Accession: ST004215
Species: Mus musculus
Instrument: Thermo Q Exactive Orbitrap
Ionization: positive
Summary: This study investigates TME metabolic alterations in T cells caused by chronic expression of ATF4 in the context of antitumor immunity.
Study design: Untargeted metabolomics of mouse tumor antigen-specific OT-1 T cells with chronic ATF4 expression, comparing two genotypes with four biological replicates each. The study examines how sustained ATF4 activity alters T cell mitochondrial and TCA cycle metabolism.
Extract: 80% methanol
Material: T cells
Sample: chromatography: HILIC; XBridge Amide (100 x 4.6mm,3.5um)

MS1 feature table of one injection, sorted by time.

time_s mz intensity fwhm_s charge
658 69.0448 1.1e5 282 -
658 213.1131 2.2e4 37 -
658 184.1807 2.1e4 36 -
658 183.0612 1.8e4 36 -
660 160.1330 3.7e5 17 1
660 118.0821 8.8e4 41 -
660 146.0186 8.6e4 51 -
660 159.0763 7.0e4 22 -
660 554.0766 3.1e4 15 -
660 200.1755 3.0e4 27 -
660 62.9819 2.4e4 20 -
660 236.1389 2.2e4 36 -
660 142.1224 1.9e4 37 -
662 132.1200 7.5e4 12 -
662 191.0659 4.1e4 20 -
662 286.2485 2.1e4 22 -
664 361.1822 6.4e4 19 -
664 118.1225 4.3e4 84 -
664 166.0932 3.5e4 9 -
664 288.1952 3.2e4 99 -
664 83.0626 2.6e4 19 -
664 136.0215 2.2e4 20 -
664 180.1129 1.9e4 46 -
664 163.1116 1.7e4 29 -
665 615.1526 2.0e5 10 1
665 180.8942 8.2e4 12 -
665 183.9649 6.3e4 9 -
665 113.1073 6.2e4 100 -
665 184.1078 5.9e4 101 -
665 142.9385 5.7e4 10 -
665 294.8353 5.3e4 9 -
665 278.8614 4.7e4 9 -
665 170.0923 3.7e4 29 -
665 199.9388 3.7e4 12 -
665 112.0756 1.8e4 29 -
665 258.1446 1.7e4 9 -
665 239.1487 1.7e4 34 -
667 158.9123 1.7e5 12 -
667 196.8681 8.6e4 20 -
667 176.1391 8.2e4 37 -
